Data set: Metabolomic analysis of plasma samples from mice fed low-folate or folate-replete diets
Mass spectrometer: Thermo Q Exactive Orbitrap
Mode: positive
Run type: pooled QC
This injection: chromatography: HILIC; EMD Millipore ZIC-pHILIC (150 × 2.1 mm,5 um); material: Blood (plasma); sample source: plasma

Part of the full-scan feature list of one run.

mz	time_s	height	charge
226.904	1059	8.2e4	-
194.118	1062	1.0e5	-
250.177	1063	1.1e5	-
405.199	1064	3.4e5	1
194.115	1065	4.8e5	-
84.044	1065	8.9e4	-
192.168	1067	2.9e5	-
253.059	1067	1.6e5	-
203.223	1067	1.5e5	-
199.181	1067	1.0e5	-
362.023	1068	1.3e5	-
329.005	1069	2.3e5	-
166.098	1069	1.7e5	-
128.942	1070	4.3e5	-
317.997	1070	1.6e5	-
290.269	1070	1.6e5	-
751.772	1070	1.5e5	-
297.921	1070	1.5e5	-
252.025	1071	6.9e5	-
128.961	1071	5.3e5	-
296.051	1071	4.4e5	-
256.059	1071	3.1e5	-
180.964	1071	3.0e5	-
136.022	1071	1.9e5	-
73.195	1071	1.2e5	-
74.068	1071	9.6e4	-
213.110	1072	1.0e6	-
526.883	1072	8.8e5	-
128.937	1072	4.0e5	-
128.968	1072	3.2e5	-
559.855	1072	3.2e5	-
128.939	1072	3.1e5	-
128.966	1072	3.0e5	-
948.765	1072	2.9e5	-
193.081	1072	2.8e5	-
235.011	1072	2.4e5	-
84.963	1072	2.4e5	-
166.144	1072	1.6e5	-
128.946	1074	1.1e6	-
550.838	1074	8.9e5	-
128.945	1074	5.2e5	-
954.681	1074	4.5e5	-
875.773	1074	3.8e5	-
509.850	1074	3.2e5	-
778.828	1074	2.9e5	-
908.744	1074	2.5e5	-
765.739	1074	2.4e5	-
637.794	1074	2.1e5	-
582.339	1074	1.9e5	-
539.847	1075	9.0e5	-
804.757	1075	8.9e5	-
826.738	1075	7.5e5	-
497.855	1075	6.7e5	-
729.792	1075	6.6e5	-
791.792	1075	6.1e5	-
687.800	1075	5.6e5	-
731.752	1075	5.5e5	-
749.800	1075	4.9e5	-
404.886	1075	4.3e5	-
866.758	1075	3.7e5	-
694.846	1075	3.6e5	-
990.755	1075	3.5e5	-
360.877	1075	3.4e5	-
886.764	1075	3.4e5	-
762.763	1075	3.2e5	-
910.718	1075	3.2e5	-
855.762	1075	3.2e5	-
73.196	1075	2.0e5	-
199.180	1075	1.7e5	-
235.128	1075	1.6e5	-
519.839	1076	1.0e6	-
623.828	1076	9.8e5	-
466.841	1076	9.6e5	-
612.837	1076	9.3e5	-
393.863	1076	9.2e5	-
678.769	1076	7.7e5	-
844.773	1076	7.5e5	-
696.819	1076	7.4e5	-
742.756	1076	6.7e5	-
685.827	1076	6.1e5	-
707.809	1076	6.1e5	-
667.792	1076	6.0e5	-
572.805	1076	5.8e5	-
780.800	1076	5.8e5	-
917.766	1076	5.5e5	-
727.819	1076	4.8e5	-
771.782	1076	4.8e5	-
769.808	1076	4.7e5	-
813.774	1076	4.2e5	-
853.790	1076	3.3e5	-
976.666	1076	3.3e5	-
837.719	1076	3.3e5	-
526.831	1076	3.0e5	-
824.764	1076	2.9e5	-
817.719	1076	2.6e5	-
659.275	1076	2.6e5	-
542.322	1076	2.3e5	-
939.748	1076	2.0e5	-
504.849	1076	1.8e5	-
214.028	1076	1.6e5	-
72.758	1076	1.0e5	-
906.775	1077	9.6e5	-
665.819	1077	9.2e5	-
928.757	1077	8.9e5	-
625.785	1077	7.8e5	-
870.700	1077	7.1e5	-
800.810	1077	7.0e5	-
488.839	1077	6.9e5	-
884.792	1077	6.7e5	-
645.810	1077	5.7e5	-
656.801	1077	5.3e5	-
833.784	1077	5.2e5	-
464.857	1077	4.8e5	-
784.734	1077	4.6e5	-
740.783	1077	3.8e5	-
864.782	1077	3.7e5	-
932.702	1077	3.2e5	-
895.782	1077	2.6e5	-
426.868	1077	2.3e5	-
700.764	1077	2.3e5	-
142.967	1077	1.2e5	-
70.754	1077	1.2e5	-
413.860	1078	1.1e6	-
561.828	1078	8.8e5	-
718.801	1078	8.3e5	-
711.754	1078	7.4e5	-
487.842	1078	7.0e5	-
634.819	1078	6.8e5	-
234.905	1078	5.9e5	-
274.894	1078	5.8e5	-
179.065	1078	5.8e5	-
802.782	1078	5.6e5	-
583.810	1078	5.1e5	-
968.774	1078	5.1e5	-
528.856	1078	5.1e5	-
950.737	1078	4.2e5	-
403.885	1078	4.0e5	-
128.963	1078	3.8e5	-
169.949	1078	3.6e5	-
811.800	1078	3.3e5	-
848.717	1078	2.8e5	-
169.980	1078	2.7e5	-
248.931	1078	2.4e5	-
275.029	1078	2.2e5	-
937.775	1078	1.9e5	-
163.133	1078	1.3e5	-
128.960	1079	1.1e6	-
581.837	1079	9.6e5	-
603.819	1079	6.6e5	-
466.856	1079	6.4e5	-
601.847	1079	5.8e5	-
643.837	1079	5.5e5	-
128.970	1079	3.9e5	-
425.867	1079	3.7e5	-
610.864	1079	3.5e5	-
709.782	1079	3.3e5	-
455.864	1079	2.9e5	-
292.921	1079	2.7e5	-
447.347	1079	2.6e5	-
100.076	1079	1.7e5	-
158.087	1080	2.2e5	-
888.737	1080	2.0e5	-
327.008	1080	2.0e5	-
175.090	1080	1.2e5	-
477.846	1082	5.1e5	-
279.159	1082	1.9e5	-
413.265	1082	1.6e5	-
717.831	1082	1.6e5	-
165.114	1083	1.4e5	-
74.068	1083	1.3e5	-
250.177	1083	9.9e4	-
128.917	1084	1.7e5	-
166.975	1085	1.0e6	-
213.036	1085	1.5e5	-
150.121	1085	1.4e5	-
253.059	1086	1.7e5	-
186.944	1086	1.5e5	-
123.964	1086	1.1e5	-
144.066	1086	8.5e4	-
166.144	1087	1.1e5	-
189.113	1087	9.4e4	-
84.044	1087	9.1e4	-
248.170	1087	8.0e4	-
111.055	1089	1.3e5	-
420.318	1091	2.1e5	-
140.972	1091	1.9e5	-
136.022	1091	1.9e5	-
173.154	1091	1.8e5	-
362.022	1091	1.1e5	-
192.965	1092	5.3e5	-
470.864	1092	2.8e5	-
257.935	1092	1.2e5	-
84.911	1092	9.3e4	-
748.763	1092	8.4e4	-
324.908	1093	9.2e5	-
430.872	1093	4.3e5	-
228.007	1093	3.6e5	-
536.837	1093	2.5e5	-
642.800	1093	1.6e5	-
576.829	1093	1.4e5	-
